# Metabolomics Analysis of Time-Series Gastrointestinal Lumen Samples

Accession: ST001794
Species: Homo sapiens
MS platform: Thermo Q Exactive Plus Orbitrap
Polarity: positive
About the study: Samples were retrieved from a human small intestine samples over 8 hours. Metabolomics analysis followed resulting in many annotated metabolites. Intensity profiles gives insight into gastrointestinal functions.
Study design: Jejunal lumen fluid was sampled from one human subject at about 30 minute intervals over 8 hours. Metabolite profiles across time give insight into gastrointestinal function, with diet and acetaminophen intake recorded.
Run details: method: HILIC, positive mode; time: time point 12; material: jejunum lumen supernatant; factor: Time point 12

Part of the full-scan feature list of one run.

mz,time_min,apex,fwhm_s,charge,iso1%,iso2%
214.1475,3.04,5.3e5,11,-,-,-
316.2314,3.04,4.6e5,3,1,16,-
490.3541,3.05,2.6e5,8,-,-,-
77.0388,3.07,1.4e6,7,-,-,-
214.0306,3.07,5.2e5,8,-,-,-
207.1787,3.07,2.5e5,4,-,-,-
63.3663,3.08,3.8e5,9,-,-,-
573.3117,3.08,2.5e5,6,-,-,-
74.0966,3.09,1.8e6,4,-,-,-
164.0744,3.09,3.4e5,4,-,-,-
118.0654,3.10,2.6e6,3,-,-,-
279.1711,3.12,1.6e6,4,1,16,-
163.1332,3.13,1.0e6,18,-,-,-
214.1510,3.13,2.9e5,3,-,-,-
77.0387,3.13,1.8e6,5,1,7,-
102.1280,3.13,1.3e6,4,-,-,-
214.0317,3.13,6.4e5,7,1,11,-
79.0214,3.13,3.5e5,16,-,-,-
61.0400,3.13,2.1e6,3,-,-,-
60.0447,3.13,9.7e5,18,-,-,-
480.3336,3.13,3.7e5,5,-,-,-
280.1552,3.14,1.1e6,4,-,-,-
431.3852,3.14,6.3e5,11,1,29,-
92.0371,3.14,3.8e5,3,-,-,-
88.1123,3.15,8.4e5,4,-,-,-
74.0966,3.16,1.8e6,3,-,-,-
124.0872,3.16,4.3e5,61,-,-,-
163.1332,3.17,1.0e6,21,-,-,-
118.0655,3.18,2.4e6,2,-,-,-
164.1075,3.19,1.7e6,8,-,-,-
214.1498,3.19,3.9e5,2,-,-,-
102.1280,3.19,1.3e6,3,-,-,-
230.1031,3.19,4.7e5,6,-,-,-
61.0400,3.20,1.4e6,4,-,-,-
60.0447,3.20,7.5e5,4,-,-,-
180.0660,3.20,3.9e5,6,-,-,-
102.1280,3.21,1.3e6,4,-,-,-
88.1123,3.21,8.7e5,5,-,-,-
299.1397,3.22,2.9e5,7,1,25,-
132.1023,3.22,2.5e5,7,-,-,-
214.1023,3.24,1.1e6,53,-,-,-
150.1430,3.25,2.6e6,1,-,-,-
431.3942,3.25,2.4e6,6,1,29,5
204.1026,3.26,4.4e5,9,1,21,-
123.1000,3.27,7.7e5,3,-,-,-
77.0387,3.28,1.6e6,2,-,-,-
91.0694,3.28,1.0e6,2,-,-,-
101.0793,3.28,5.6e5,3,-,-,-
102.1280,3.29,1.3e6,5,-,-,-
509.3598,3.29,2.7e5,10,-,-,-
214.1503,3.31,4.5e5,8,-,-,-
91.0694,3.31,1.9e6,2,-,-,-
214.0341,3.31,5.7e5,9,-,-,-
537.3912,3.31,3.4e5,10,1,32,-
584.2899,3.31,2.5e5,8,1,34,-
141.0007,3.32,2.5e6,22,-,-,-
605.3349,3.32,8.3e5,5,1,40,-
214.1446,3.32,4.5e5,2,-,-,-
149.1368,3.32,3.6e5,6,-,-,-
91.0694,3.33,1.9e6,4,-,-,-
60.0447,3.33,7.9e5,13,-,-,-
482.3489,3.33,6.6e5,13,1,32,-
492.3333,3.33,2.6e5,10,1,31,-
135.1019,3.34,8.2e5,26,-,-,-
214.1464,3.34,5.6e5,6,-,-,-
86.0966,3.35,4.1e5,4,-,-,-
210.1132,3.35,2.7e5,10,-,-,-
74.0966,3.36,1.7e6,6,-,-,-
266.1030,3.37,1.5e6,8,1,16,-
77.0387,3.37,1.5e6,5,-,-,-
191.0708,3.37,7.2e5,8,-,-,-
424.3432,3.38,1.4e6,5,1,25,-
431.3848,3.38,6.3e5,9,-,-,-
386.3273,3.38,2.9e5,5,1,23,-
214.0367,3.38,2.6e5,5,-,-,-
633.2570,3.39,3.3e5,9,1,34,-
230.1031,3.40,5.4e5,6,-,-,-
570.3110,3.42,2.5e6,8,1,31,6
102.1280,3.43,1.3e6,5,-,-,-
403.3621,3.44,2.3e6,6,1,26,-
77.0388,3.44,1.4e6,2,-,-,-
400.3433,3.44,1.1e6,6,1,28,-
88.1125,3.44,7.2e5,2,-,-,-
214.1506,3.44,3.9e5,2,-,-,-
144.9825,3.45,1.1e6,52,-,-,-
214.0315,3.45,5.6e5,8,-,-,-
224.0924,3.45,2.9e5,6,-,-,-
536.0906,3.46,3.1e5,9,-,-,-
77.0387,3.47,1.4e6,2,-,-,-
102.1280,3.47,1.3e6,3,-,-,-
88.1123,3.48,8.6e5,4,-,-,-
214.1482,3.48,6.0e5,8,-,-,-
214.0358,3.48,3.8e5,3,-,-,-
214.0294,3.48,3.4e5,3,-,-,-
301.1191,3.49,4.6e5,10,-,-,-
102.1280,3.50,1.3e6,3,-,-,-
319.1297,3.50,6.7e5,8,1,19,-
132.1022,3.50,3.4e5,6,-,-,-
431.3935,3.51,1.3e6,5,1,30,3
398.3275,3.51,1.1e6,8,1,24,-
484.3646,3.51,3.7e5,8,1,35,-
422.3276,3.51,3.6e5,6,1,30,-
372.3117,3.51,3.2e5,6,1,24,-
77.0388,3.52,1.6e6,7,1,7,-
282.1191,3.52,1.2e6,5,1,13,-
310.1506,3.52,3.6e5,6,-,-,-
88.1123,3.53,8.8e5,6,-,-,-
74.0966,3.54,1.7e6,4,-,-,-
61.0400,3.54,6.9e5,22,-,-,-
426.3589,3.55,1.5e6,6,1,35,-
296.1349,3.55,5.3e5,7,1,14,-
535.3506,3.56,6.4e5,13,1,18,-
446.3276,3.56,6.1e5,10,-,-,-
509.3962,3.56,4.7e5,9,1,32,-
562.3788,3.56,3.5e5,12,-,-,-
481.2994,3.56,3.3e5,12,1,29,-
464.3383,3.57,4.7e5,16,-,-,-
164.1075,3.57,3.8e5,8,-,-,-
60.0447,3.58,8.6e5,6,-,-,-
212.1036,3.58,6.7e5,6,1,10,-
226.1193,3.58,4.6e5,6,-,-,-
195.0768,3.58,2.7e5,6,-,-,-
534.3473,3.59,1.9e6,13,-,-,-
431.3850,3.61,6.0e5,14,-,-,-
259.2024,3.61,5.3e5,4,1,13,-
396.3120,3.61,5.0e5,5,-,-,-
342.2648,3.62,1.9e6,5,1,19,2
88.1123,3.62,8.3e5,6,-,-,-
394.2962,3.62,7.1e5,5,1,23,-
116.1073,3.62,3.1e5,8,-,-,-
446.2911,3.62,2.7e5,12,1,31,-
220.1185,3.62,1.2e6,6,1,11,-
214.1498,3.62,4.7e5,5,-,-,-
141.0007,3.63,2.4e6,17,1,8,-
77.0388,3.63,1.4e6,4,1,9,-
245.0960,3.63,4.0e5,8,-,-,-
214.0351,3.64,5.1e5,4,-,-,-
60.0447,3.65,7.5e5,3,-,-,-
424.3431,3.65,7.2e5,6,1,32,-
382.2961,3.67,2.3e6,6,1,22,-
153.0743,3.67,7.2e5,6,1,5,-
375.3306,3.68,2.3e6,5,1,27,5
400.3432,3.68,6.8e5,6,1,27,-
403.3622,3.69,1.4e6,6,-,-,-
356.2803,3.69,1.3e6,7,1,22,-
372.3120,3.69,6.6e5,7,1,26,-
404.3656,3.71,3.3e5,7,-,-,-
465.3332,3.72,2.2e6,13,1,30,-
74.0966,3.72,1.8e6,12,-,-,-
330.1706,3.72,4.5e5,5,1,27,-
245.1498,3.72,2.5e5,7,-,-,-
88.1122,3.73,8.9e5,4,-,-,-
118.0654,3.74,2.5e6,4,-,-,-
141.0007,3.75,2.4e6,3,-,-,-
77.0387,3.75,1.6e6,9,-,-,-
214.0330,3.75,6.1e5,4,-,-,-
95.0494,3.75,4.5e5,51,-,-,-
150.0917,3.76,1.9e6,3,-,-,-
150.0917,3.78,2.1e6,2,-,-,-
392.2801,3.78,7.7e5,6,1,26,-
60.0447,3.78,7.4e5,7,-,-,-
178.1231,3.81,6.5e5,10,1,16,-
139.0506,3.81,4.9e5,6,-,-,-
214.1447,3.81,4.4e5,3,-,-,-
111.0919,3.81,2.9e5,17,-,-,-
74.0966,3.82,1.7e6,12,-,-,-
412.3066,3.82,2.9e5,6,1,36,-
368.2805,3.84,1.9e6,6,-,-,-
60.0447,3.85,8.1e5,5,-,-,-
214.1488,3.85,5.5e5,10,-,-,-
214.0297,3.85,4.0e5,1,-,-,-
214.0340,3.88,6.2e5,5,-,-,-
382.2961,3.88,1.7e6,5,1,21,-
188.1075,3.88,1.6e6,7,-,-,-
112.0743,3.88,1.0e6,13,-,-,-
112.0769,3.88,6.5e5,13,-,-,-
479.3495,3.88,4.7e5,16,-,-,-
245.1867,3.88,4.0e5,5,-,-,-
506.3606,3.88,3.9e5,11,-,-,-
105.0702,3.88,3.2e5,13,-,-,-
145.1015,3.88,3.1e5,14,-,-,-
112.3252,3.88,3.0e5,13,-,-,-
60.0447,3.89,9.4e5,8,-,-,-
897.6135,3.89,3.8e5,10,-,-,-
430.2963,3.89,3.7e5,14,-,-,-
118.0655,3.90,2.5e6,5,-,-,-
88.1123,3.90,7.4e5,2,-,-,-
214.1496,3.90,4.5e5,3,-,-,-
355.2642,3.91,3.5e5,12,-,-,-
375.3306,3.92,1.7e6,6,1,24,-
896.6099,3.92,1.1e6,10,-,-,-
166.1231,3.92,7.7e5,7,1,13,-
101.0793,3.92,6.5e5,48,-,-,-
448.3354,3.92,5.4e5,12,-,-,-
372.3121,3.92,4.5e5,5,1,28,-
91.0544,3.92,3.4e5,12,-,-,-
448.1378,3.92,3.0e5,2,-,-,-
163.1332,3.92,1.1e6,7,-,-,-
214.0711,3.94,2.7e5,22,-,-,-
895.6066,3.94,2.4e6,11,-,-,-
214.0312,3.94,5.2e5,6,-,-,-
448.1292,3.94,2.6e5,3,-,-,-
214.1458,3.95,6.1e5,5,-,-,-
410.2908,3.95,5.6e5,7,1,32,-
80.0496,3.95,2.7e5,75,-,-,-
251.1395,3.96,3.4e5,5,-,-,-
108.0810,3.98,7.5e5,2,-,-,-
77.0388,3.98,1.6e6,21,-,-,-
470.2888,3.98,1.4e6,25,-,-,-
88.1123,3.98,8.8e5,6,-,-,-
163.1332,3.99,1.1e6,7,-,-,-
344.2805,4.01,1.3e6,7,-,-,-
108.0810,4.01,1.2e6,5,1,9,-
471.2925,4.01,4.8e5,22,-,-,-
330.2648,4.02,3.1e5,19,-,-,-
484.3644,4.04,1.7e6,12,1,32,8
412.3069,4.04,2.9e5,5,1,30,-
345.2839,4.04,2.6e5,6,-,-,-
369.2840,4.04,4.3e5,6,-,-,-
124.0872,4.04,3.7e5,42,-,-,-
88.1123,4.05,9.2e5,3,-,-,-
238.0717,4.07,6.4e5,8,-,-,-
534.3472,4.08,3.7e5,9,-,-,-
283.1295,4.08,3.2e5,7,-,-,-
214.1484,4.08,6.1e5,6,-,-,-
222.0769,4.08,2.8e5,8,-,-,-
214.1023,4.09,1.1e6,40,-,-,-
74.0966,4.10,1.7e6,5,1,6,-
102.1280,4.10,1.5e6,4,-,-,-
60.0447,4.10,7.7e5,5,-,-,-
358.2710,4.10,3.0e5,5,-,-,-
163.1333,4.11,1.1e6,9,-,-,-
135.1019,4.11,7.9e5,44,-,-,-
431.3853,4.11,6.1e5,36,1,32,-
214.1452,4.14,5.1e5,4,-,-,-
102.1280,4.14,1.3e6,3,1,9,-
60.0447,4.14,7.4e5,2,-,-,-
137.0713,4.14,3.9e5,13,-,-,-
77.0387,4.15,1.5e6,5,-,-,-
214.1504,4.15,4.7e5,3,-,-,-
174.0918,4.16,3.0e5,7,-,-,-
114.0916,4.17,4.2e5,104,-,-,-
124.0396,4.17,2.6e5,7,-,-,-
92.0371,4.18,3.4e5,4,-,-,-
366.2649,4.18,2.8e5,14,-,-,-
102.1280,4.19,1.3e6,3,-,-,-
137.0713,4.19,5.1e5,2,-,-,-
60.0447,4.20,8.1e5,2,-,-,-
108.0810,4.21,2.4e6,7,1,9,-
74.0966,4.21,1.7e6,3,-,-,-
347.1862,4.21,3.8e5,8,-,-,-
392.2441,4.21,3.7e5,8,1,23,-
88.1123,4.21,9.7e5,10,-,-,-
214.0998,4.22,8.9e5,17,-,-,-
214.1511,4.22,3.2e5,2,-,-,-
252.1099,4.22,2.9e5,8,-,-,-
74.0966,4.23,1.7e6,2,-,-,-
239.1185,4.24,4.1e5,12,1,21,-
137.0714,4.25,7.0e5,9,1,11,-
432.3119,4.26,3.7e5,12,1,31,-
74.0966,4.27,1.6e6,5,-,-,-
438.3227,4.28,2.5e5,5,1,33,-
257.1140,4.28,5.1e5,7,1,17,-
392.2796,4.28,2.6e5,6,1,33,-
314.2334,4.30,8.3e5,10,-,-,-
214.1471,4.30,6.2e5,10,-,-,-
163.1333,4.31,1.0e6,7,-,-,-
242.0490,4.31,4.6e5,8,-,-,-
214.0360,4.31,4.4e5,3,-,-,-
77.0388,4.33,1.6e6,9,1,9,-
152.1075,4.33,3.5e5,8,-,-,-
141.0008,4.33,2.6e6,15,-,-,-
102.1280,4.33,1.5e6,10,-,-,-
88.1123,4.33,1.2e6,14,-,-,-
302.1226,4.33,5.9e5,14,-,-,-
287.1069,4.34,3.8e5,9,1,9,-
151.0969,4.35,8.9e5,98,-,-,-
407.1907,4.37,2.6e5,7,1,13,-
74.0966,4.37,1.5e6,3,-,-,-
340.2493,4.38,3.5e5,13,1,25,-
118.0656,4.40,2.5e6,2,-,-,-
412.3070,4.40,1.8e6,5,1,23,2
406.1872,4.40,1.2e6,10,-,-,-
163.1333,4.40,1.1e6,3,-,-,-
214.0360,4.41,3.6e5,5,-,-,-
285.1243,4.42,4.5e5,21,-,-,-
74.0966,4.42,1.6e6,5,1,6,-
77.0388,4.42,1.4e6,5,1,8,-
212.1037,4.42,9.6e5,5,1,12,-
214.1466,4.42,6.0e5,8,-,-,-
123.1003,4.43,8.0e5,2,1,5,-
610.4329,4.43,3.7e5,6,1,31,-
163.1332,4.44,9.6e5,7,-,-,-
60.0447,4.44,9.4e5,11,-,-,-
102.1280,4.46,1.5e6,8,-,-,-
281.0599,4.46,2.8e5,9,-,-,-
303.1347,4.46,5.0e5,11,1,22,-
506.2923,4.46,4.8e5,6,1,35,-
206.1183,4.46,4.2e5,7,-,-,-
118.0654,4.47,2.6e6,6,-,-,-
77.0388,4.47,1.3e6,3,1,10,-
529.3684,4.47,1.1e6,5,1,34,-
316.2491,4.47,8.0e5,9,-,-,-
534.3470,4.47,3.4e5,3,1,26,-
328.2491,4.48,2.1e6,8,1,19,2
236.0621,4.48,5.9e5,10,-,-,-
410.2913,4.48,4.2e5,12,-,-,-
230.1410,4.48,3.2e5,36,-,-,-
80.1342,4.49,7.2e5,4,-,-,-
782.5714,4.49,4.8e5,12,-,-,-
74.0966,4.49,1.5e6,7,-,-,-
338.2334,4.49,7.2e5,9,-,-,-
255.0806,4.49,3.9e5,6,-,-,-
319.1296,4.49,3.0e5,30,-,-,-
170.0604,4.50,9.4e5,5,1,11,-
245.0927,4.51,1.9e6,5,1,14,-
197.0673,4.51,4.8e5,4,-,-,-
784.5866,4.52,3.8e5,11,1,51,-
192.1025,4.53,4.9e5,6,1,18,-
86.0602,4.53,3.1e5,4,-,-,-
144.9826,4.53,1.8e6,15,-,-,-
214.1443,4.53,3.8e5,4,-,-,-
176.0711,4.54,9.1e5,6,1,17,-
473.3079,4.55,2.9e5,7,-,-,-
227.0669,4.55,2.8e5,5,1,11,-
88.1123,4.56,1.1e6,4,-,-,-
314.2334,4.57,2.6e6,7,1,19,-
758.5715,4.57,2.4e6,9,1,50,-
151.0619,4.57,1.1e6,6,-,-,-
283.1043,4.57,1.0e6,5,1,10,-
761.5904,4.57,5.9e5,11,-,-,-
899.6381,4.57,4.7e5,6,-,-,-
750.4344,4.57,4.2e5,8,1,43,-
756.5553,4.57,2.8e5,8,1,44,-
91.0545,4.57,2.5e5,9,-,-,-
472.3046,4.58,1.2e6,7,-,-,-
453.3447,4.58,1.1e6,10,1,24,-
60.0447,4.58,8.9e5,6,-,-,-
108.0757,4.58,6.5e5,6,-,-,-
508.3759,4.58,4.1e5,7,1,24,-
108.0781,4.58,3.7e5,6,-,-,-
74.0966,4.59,1.4e6,2,-,-,-
214.0299,4.60,3.8e5,4,-,-,-
305.1868,4.60,3.7e5,9,-,-,-
180.1024,4.60,3.1e5,18,-,-,-
732.5553,4.60,3.1e5,7,-,-,-
138.0917,4.61,6.9e5,17,1,7,-
77.0388,4.62,1.5e6,9,-,-,-
484.3645,4.63,2.0e6,20,1,31,-
102.1280,4.63,1.7e6,8,-,-,-
539.4069,4.63,6.0e5,5,1,36,-
124.0873,4.63,4.4e5,33,-,-,-
760.5863,4.64,1.4e6,10,-,-,-
384.2755,4.64,1.2e6,7,1,27,-
356.2441,4.64,1.0e6,7,1,25,-
529.3685,4.64,8.0e5,3,1,35,-
450.3231,4.64,7.8e5,6,-,-,-
184.0643,4.64,5.7e5,5,-,-,-
496.3105,4.64,4.9e5,3,1,30,-
194.1180,4.64,4.0e5,7,-,-,-
382.2597,4.64,3.9e5,10,1,24,-
506.2925,4.64,3.3e5,4,1,37,-
300.2179,4.65,1.5e6,6,1,19,-
226.1193,4.65,7.6e5,4,-,-,-
251.0492,4.66,1.6e6,11,1,14,-
88.1123,4.67,1.3e6,6,-,-,-
146.9807,4.67,1.1e6,19,-,-,-
303.1712,4.68,4.5e5,8,-,-,-
252.1171,4.68,1.2e6,11,1,19,-
69.0450,4.68,1.0e6,1,-,-,-
214.1461,4.68,5.8e5,11,-,-,-
512.3958,4.68,4.2e5,19,-,-,-
103.9558,4.69,3.0e5,16,-,-,-
205.0437,4.70,1.6e6,10,-,-,-
146.9807,4.70,1.2e6,4,-,-,-
336.2177,4.70,3.8e5,7,-,-,-
92.0371,4.70,3.6e5,4,-,-,-
130.1594,4.70,2.7e5,17,-,-,-
314.1177,4.70,2.5e5,9,-,-,-
270.1279,4.71,2.4e6,6,1,12,-
69.0450,4.71,1.5e6,3,1,4,-
377.1718,4.71,8.8e5,3,1,23,-
132.0685,4.71,5.6e5,5,-,-,-
345.1453,4.71,4.5e5,4,1,11,-
100.1123,4.71,3.0e5,9,-,-,-
111.0920,4.71,2.8e5,27,-,-,-
283.1230,4.71,2.7e5,6,-,-,-
142.1231,4.71,2.5e5,5,-,-,-
223.0542,4.72,1.1e6,10,1,10,-
413.1111,4.72,9.4e5,4,1,22,-
208.0579,4.72,5.6e5,6,-,-,-
329.1758,4.72,3.8e5,6,1,30,-
94.0651,4.72,1.5e6,3,-,-,-
60.0448,4.72,9.8e5,5,-,-,-
312.2178,4.72,5.9e5,7,-,-,-
328.1187,4.73,8.6e5,5,1,22,-
214.0322,4.73,6.3e5,6,-,-,-
79.0214,4.73,3.2e5,9,-,-,-
102.1280,4.74,2.1e6,11,-,-,-
214.1023,4.74,1.1e6,19,-,-,-
